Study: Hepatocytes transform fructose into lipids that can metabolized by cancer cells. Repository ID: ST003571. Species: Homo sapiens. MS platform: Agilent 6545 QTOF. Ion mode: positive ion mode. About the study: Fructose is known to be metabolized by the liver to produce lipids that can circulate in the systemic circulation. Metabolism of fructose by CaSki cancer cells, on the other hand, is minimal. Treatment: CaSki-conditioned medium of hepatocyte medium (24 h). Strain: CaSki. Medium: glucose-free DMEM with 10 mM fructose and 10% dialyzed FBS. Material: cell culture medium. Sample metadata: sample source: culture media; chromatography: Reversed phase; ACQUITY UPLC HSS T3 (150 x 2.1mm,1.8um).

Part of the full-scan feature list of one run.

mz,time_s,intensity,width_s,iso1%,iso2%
458.4,710,3.1e3,6,32,-
409.3,710,9.1e2,6,-,-
259.2,711,6.8e2,6,-,-
536.4,711,9.4e2,6,54,-
336.3,714,1.0e3,9,-,-
772.6,718,6.6e2,9,44,-
728.6,728,8.0e2,12,44,-
1094.7,729,1.1e3,15,-,-
1094.9,732,1.2e3,14,38,-
1095.4,734,6.5e2,15,-,-
1095.1,734,9.7e2,12,-,-
417.2,738,1.0e3,6,-,-
724.4,738,1.2e3,2,-,-
659.3,741,4.4e3,6,34,16
665.3,741,4.0e3,6,38,9
694.4,741,1.6e3,6,45,-
708.4,742,1.6e5,6,36,6
722.4,742,1.0e5,5,36,6
638.3,742,3.9e4,5,28,5
621.3,742,3.3e4,5,31,6
643.3,742,2.4e4,5,32,6
736.4,742,5.6e3,5,41,10
679.4,742,9.1e2,7,49,-
1263.6,742,7.8e2,4,65,-
660.3,742,1.5e3,7,49,-
660.8,749,6.5e2,105,-,-
540.4,751,3.9e3,7,39,-
593.6,760,6.5e2,5,-,-
408.3,760,7.6e2,7,-,-
312.3,761,2.0e4,5,19,3
220.9,761,3.3e3,568,-,-
302.2,761,7.6e2,6,-,-
334.3,761,3.8e3,4,20,-
283.3,761,2.0e3,7,-,-
256.3,761,1.8e3,9,-,-
304.3,762,3.3e3,6,22,-
280.3,762,1.3e3,8,-,-
284.3,763,1.2e3,9,-,-
649.7,765,9.9e2,4,52,-
360.3,765,2.7e4,9,21,3
440.9,765,1.6e3,406,-,-
678.6,765,1.1e3,3,-,-
619.6,766,3.9e3,9,44,13
382.4,769,3.1e3,9,24,-
376.3,769,1.7e3,11,-,-
675.7,769,3.8e5,6,51,9
697.7,769,6.6e3,8,50,-
212.2,769,2.8e3,6,15,-
170.2,769,2.3e3,6,-,-
303.3,769,2.1e3,7,29,-
184.2,769,2.1e3,7,14,-
268.3,769,2.0e3,7,24,-
296.3,769,1.7e3,6,-,-
536.4,769,1.1e3,6,-,-
338.3,770,8.4e5,5,22,2
321.3,770,1.0e4,7,20,4
240.2,770,2.6e3,6,20,-
226.2,770,2.4e3,7,20,-
254.2,770,2.2e3,8,18,-
198.2,770,2.1e3,7,23,-
156.1,770,1.9e3,7,-,-
283.3,770,1.2e3,23,-,-
699.7,771,7.9e2,8,-,-
181.2,771,7.1e2,5,-,-
290.3,778,7.0e2,9,-,-
376.3,791,1.1e3,8,-,-
338.3,792,1.8e5,6,19,2
360.3,792,5.5e3,6,26,-
697.7,792,2.3e3,5,45,-
240.2,792,7.1e2,4,-,-
268.3,792,6.4e2,6,-,-
675.7,792,3.4e4,5,43,8
321.3,792,2.3e3,6,26,-
198.2,792,6.5e2,6,-,-
619.6,793,1.4e3,8,47,19
212.2,793,6.6e2,8,-,-
184.2,793,6.6e2,6,-,-
283.3,794,1.0e3,64,-,-
713.5,796,9.9e2,6,-,-
625.4,796,6.4e2,6,-,-
642.4,797,2.5e3,5,48,-
712.5,798,2.1e3,6,-,-
462.8,804,1.4e3,162,-,-
506.4,805,1.3e3,25,-,-
441.3,814,1.3e3,16,-,-
419.3,815,1.1e3,26,-,-
579.5,825,9.9e2,5,41,-
344.3,849,6.5e2,6,-,-
806.5,850,1.5e3,6,54,-
822.5,851,7.4e3,6,51,21
219.2,851,1.5e3,5,-,-
828.6,851,1.3e3,6,61,23
801.6,851,9.9e3,5,48,14
242.9,859,2.2e3,400,-,-
701.7,887,1.2e3,5,-,-
679.7,888,3.2e3,4,43,15
362.3,888,1.4e3,7,-,-
340.4,888,3.7e4,6,22,2
638.4,888,1.7e3,6,35,-
705.7,888,1.3e3,5,57,-
652.4,888,9.9e2,5,39,-
702.7,888,6.6e2,5,-,-
366.4,889,1.1e4,6,23,4
388.4,889,1.2e3,5,-,-
568.4,890,9.3e2,2,-,-
568.5,893,2.1e3,6,46,-
264.9,893,1.3e3,304,-,-
522.5,897,1.5e3,6,38,-
536.5,897,1.1e3,6,43,-
740.5,898,1.7e3,5,62,19
670.5,898,1.6e3,5,46,-
304.3,902,1.2e3,3,-,-
304.3,903,1.3e3,3,-,-
366.4,911,2.5e3,6,30,-
283.3,917,1.0e3,64,-,-
332.3,921,1.0e3,7,31,-
318.3,923,1.8e3,6,26,-
502.4,932,7.1e2,7,-,-
552.5,953,1.8e3,5,34,-
465.4,953,9.6e2,5,-,-
566.5,953,7.4e2,5,-,-
487.4,954,8.4e2,6,-,-
283.3,955,7.9e2,41,-,-
652.6,984,7.3e2,22,-,-
651.6,986,1.6e3,21,-,-
684.6,996,4.9e3,5,46,13
698.6,996,2.5e3,5,53,14
597.5,996,2.4e3,5,42,-
368.4,998,2.0e3,5,30,17
369.4,998,1.3e3,4,27,-
283.3,1020,8.6e2,7,-,-
486.4,1021,8.1e2,4,-,-
346.3,1023,8.0e2,7,-,-
1215.7,1023,1.2e3,5,79,-
924.3,1023,6.6e2,4,84,-
1194.8,1024,4.4e3,5,78,-
338.3,1024,3.6e3,8,27,-
563.6,1024,7.5e2,9,-,-
256.3,1024,6.6e3,8,-,-
265.3,1024,9.6e2,7,-,-
1199.8,1024,6.5e2,5,84,-
282.3,1025,4.1e4,8,17,6
280.3,1025,4.1e3,8,33,-
592.6,1026,3.4e3,5,48,20
257.3,1026,1.4e3,7,-,-
371.3,1026,6.7e2,4,-,-
263.2,1027,7.9e2,7,-,-
777.5,1027,7.1e2,14,-,-
385.3,1028,1.6e3,4,32,-
780.6,1028,9.1e2,8,-,-
304.3,1029,8.0e2,11,-,-
582.5,1038,8.7e2,6,42,-
617.5,1039,1.5e3,6,41,-
530.4,1039,9.4e2,6,40,-
552.4,1040,1.1e3,5,-,-
550.6,1049,1.9e3,8,36,-
513.4,1055,2.0e3,6,32,16
497.4,1056,8.7e2,6,-,-
643.3,1071,1.1e3,5,35,-
605.3,1071,2.3e4,5,31,7
764.6,1081,1.6e3,10,49,-
651.6,1082,7.1e2,6,-,-
360.4,1083,1.1e3,5,29,-
650.6,1084,1.3e3,5,-,-
585.4,1084,8.9e2,6,44,-
563.5,1084,8.0e2,6,48,-
696.5,1087,1.3e3,5,42,-
529.5,1087,8.6e2,5,-,-
575.5,1100,6.8e2,9,-,-
537.5,1101,3.9e3,5,35,9
283.3,1101,8.3e2,54,-,-
624.6,1101,4.4e3,9,44,13
559.5,1102,4.5e3,9,38,9
638.7,1102,2.3e3,10,43,-
537.5,1103,3.2e3,4,-,-
514.4,1112,1.4e3,6,35,-
529.5,1113,1.3e3,6,47,-
569.5,1113,1.4e3,5,45,-
537.5,1113,6.8e2,8,-,-
585.4,1114,9.6e2,5,44,-
283.3,1119,8.9e2,33,-,-
1363.9,1130,1.3e3,7,94,-
750.6,1130,5.6e5,7,53,11
764.6,1130,3.3e5,6,54,10
663.5,1130,1.4e5,6,39,7
685.4,1130,4.5e4,7,37,7
680.5,1130,3.1e4,6,42,8
1347.9,1130,1.1e4,5,85,-
707.5,1130,6.5e3,6,46,11
736.5,1130,5.0e3,6,51,15
702.4,1130,2.1e3,10,36,-
721.5,1130,1.9e3,9,64,28
792.6,1130,1.1e3,5,70,29
753.4,1130,9.3e2,6,49,-
778.6,1131,2.1e4,6,48,12
1342.9,1131,3.5e3,4,91,-
701.4,1134,4.4e3,10,-,-
512.4,1148,5.1e3,5,38,9
283.3,1152,7.1e2,11,-,-
714.6,1156,7.3e2,6,54,-
587.5,1169,4.5e3,4,37,7
565.6,1170,3.6e3,6,38,-
666.7,1170,2.2e3,7,41,-
652.7,1170,4.0e3,7,50,-
591.5,1184,7.4e2,7,-,-
283.3,1190,8.5e2,49,-,-
684.2,1193,8.2e2,5,-,-
549.5,1196,1.2e4,1,-,-
575.5,1199,9.9e2,11,-,-
569.4,1199,1.9e4,7,34,-
219.2,1199,2.7e3,5,17,-
205.1,1199,1.2e3,5,-,-
572.4,1199,9.7e2,11,-,-
475.4,1200,4.7e4,5,27,4
553.5,1200,2.1e4,6,33,7
531.5,1200,4.1e3,5,41,8
402.4,1200,1.5e3,4,32,-
618.6,1200,7.0e2,5,-,-
548.5,1200,3.2e5,5,35,5
419.4,1200,1.6e4,5,29,6
163.1,1200,4.8e3,5,14,7
167.1,1201,1.4e3,5,-,-
571.4,1201,2.1e3,8,-,-
227.0,1210,7.6e2,84,-,-
283.3,1211,6.5e2,10,-,-
529.5,1223,2.3e3,6,41,-
593.6,1227,8.4e2,6,-,-
615.6,1227,1.1e3,6,50,-
694.7,1227,8.6e2,5,-,-
680.7,1228,1.2e3,6,42,-
671.5,1235,1.2e3,5,-,-
619.5,1238,1.3e3,6,46,-
760.2,1246,1.7e3,5,51,25
758.2,1246,2.9e3,4,67,-
792.6,1249,8.8e2,5,-,-
727.5,1264,1.3e3,12,49,-
706.5,1265,6.4e2,14,-,-
792.6,1266,7.0e3,13,52,-
806.6,1266,4.2e3,15,51,16
705.5,1266,1.3e3,13,-,-
722.5,1267,7.0e2,14,-,-
283.3,1268,9.4e2,84,-,-
744.6,1273,6.8e2,6,51,-
749.5,1273,1.4e3,5,-,-
727.6,1273,9.0e2,7,54,-
820.6,1278,6.6e2,2,-,-
703.6,1279,1.2e3,6,-,-
820.6,1280,7.2e2,3,74,-
647.5,1281,1.8e4,5,40,9
647.6,1286,9.4e2,5,44,-
833.2,1289,3.4e3,5,79,-
859.3,1289,2.0e3,5,75,-
832.2,1290,3.9e3,5,-,-
283.3,1298,7.2e2,6,-,-
283.3,1310,7.5e2,12,-,-
906.3,1323,1.7e3,5,83,-
933.3,1323,1.4e3,5,-,-
934.3,1324,1.5e3,5,90,-
711.6,1324,1.1e3,8,-,-
724.7,1331,7.5e2,6,48,-
687.6,1335,8.6e2,9,53,-
679.6,1338,1.2e3,5,50,-
735.6,1338,2.0e3,5,56,16
757.6,1338,1.5e3,5,51,-
283.3,1338,8.0e2,26,-,-
750.7,1350,1.4e3,4,59,26
685.6,1351,9.9e2,7,55,-
980.3,1351,7.5e2,5,70,-
750.7,1352,1.8e3,3,45,-
764.7,1352,8.7e2,6,52,-
1007.3,1352,7.6e2,5,89,-
1009.3,1352,6.8e2,5,69,-
283.3,1354,8.7e2,16,-,-
689.6,1356,6.4e2,8,-,-
383.3,1361,1.6e3,5,28,-
283.3,1365,9.1e2,9,-,-
687.6,1367,1.6e3,6,60,18
752.7,1367,2.9e3,5,50,18
766.7,1368,1.3e3,5,64,-
1081.3,1373,6.5e2,4,97,-
283.3,1382,1.1e3,32,-,-
1155.3,1390,6.4e2,5,104,-
705.6,1394,7.9e2,4,-,-
283.3,1405,9.6e2,8,-,-
872.8,1406,7.5e2,7,79,-
922.8,1409,7.8e2,4,53,-
283.3,1415,1.0e3,7,-,-
283.3,1417,9.0e2,3,-,-
898.8,1418,8.0e2,4,57,-
283.3,1420,1.0e3,3,-,-
1143.0,1421,1.3e3,4,78,-
849.7,1421,1.0e3,3,-,-
1157.0,1421,7.0e2,5,82,-
822.8,1421,1.3e3,6,62,-
848.8,1422,2.2e3,6,67,23
918.8,1422,1.1e3,5,70,-
853.7,1423,1.0e3,6,-,-
875.8,1424,1.4e3,6,39,-
944.9,1424,1.0e3,5,72,-
879.7,1424,8.8e2,6,54,-
874.8,1425,2.0e3,6,-,-
283.3,1425,1.1e3,6,-,-
900.8,1425,6.5e2,7,-,-
283.3,1430,1.0e3,2,-,-
515.4,1431,8.5e2,8,-,-
283.3,1435,1.0e3,5,-,-
515.4,1435,7.0e2,2,-,-
283.3,1438,1.2e3,2,-,-
876.8,1439,1.6e3,2,-,-
850.8,1440,2.5e3,5,73,21
920.9,1440,1.7e3,4,53,-
946.9,1440,1.4e3,6,63,24
881.8,1440,9.3e2,5,69,-
855.7,1440,9.1e2,5,60,-
824.8,1440,7.0e2,5,73,-
876.8,1441,2.8e3,2,60,22
283.3,1441,1.0e3,2,-,-
903.8,1441,7.1e2,6,-,-
902.8,1442,1.0e3,6,-,-
714.6,1445,1.7e3,5,60,16
369.4,1445,9.6e2,6,-,-
719.6,1445,6.7e2,4,52,-
283.3,1446,1.1e3,7,-,-
283.3,1450,1.1e3,2,-,-
283.3,1452,1.0e3,4,-,-
515.4,1452,1.1e3,24,-,-
283.3,1456,1.2e3,10,-,-
690.6,1457,8.2e3,5,52,15
369.4,1457,7.6e3,5,26,6
695.6,1457,1.5e3,5,59,-
904.8,1457,6.9e2,7,71,-
878.8,1457,8.5e2,5,73,-
948.9,1457,7.7e2,4,78,-
515.4,1462,1.1e3,7,-,-
283.3,1469,1.3e3,15,-,-
671.6,1469,1.0e3,5,41,-
640.6,1469,9.1e2,4,-,-
369.4,1470,9.8e3,5,27,4
666.6,1470,6.5e3,4,45,11
641.6,1470,6.8e2,5,-,-
692.6,1472,1.5e3,5,47,24
515.4,1476,9.7e2,10,-,-
515.4,1479,1.2e3,2,-,-
515.4,1482,1.2e3,5,-,-
1324.2,1487,1.0e3,4,111,-
668.6,1489,1.1e4,4,43,10
256.3,1489,1.4e3,94,-,-
1020.0,1489,9.1e2,4,74,-
369.4,1489,3.0e4,5,27,4
1298.2,1490,7.4e2,4,106,-
642.6,1490,1.0e3,5,54,-
283.3,1494,1.5e3,20,-,-
515.4,1498,1.6e3,7,-,-
862.9,1504,6.8e2,5,66,-
515.4,1505,1.6e3,18,-,-
283.3,1506,1.3e3,7,-,-
239.2,1508,8.1e2,15,-,-
369.4,1509,8.9e2,5,-,-
283.3,1510,1.5e3,33,-,-
890.9,1517,2.9e3,5,65,25
515.4,1522,1.7e3,11,-,-
529.4,1525,9.1e2,54,-,-
515.4,1534,1.5e3,9,-,-
515.4,1541,1.4e3,5,-,-
283.3,1542,1.3e3,18,-,-
529.4,1547,7.1e2,7,-,-
515.4,1547,1.6e3,5,-,-
515.4,1550,1.5e3,21,-,-
529.4,1556,6.5e2,17,-,-
283.3,1561,8.6e2,2,-,-
283.3,1563,1.1e3,10,-,-
529.4,1570,7.6e2,10,36,-
515.4,1572,1.7e3,14,-,-
283.3,1576,1.1e3,6,-,-
283.3,1581,1.0e3,4,-,-
529.4,1585,8.2e2,37,-,-
283.3,1587,1.1e3,7,-,-
515.4,1587,1.4e3,7,-,-
283.3,1591,9.9e2,7,-,-
515.4,1611,1.5e3,21,-,-
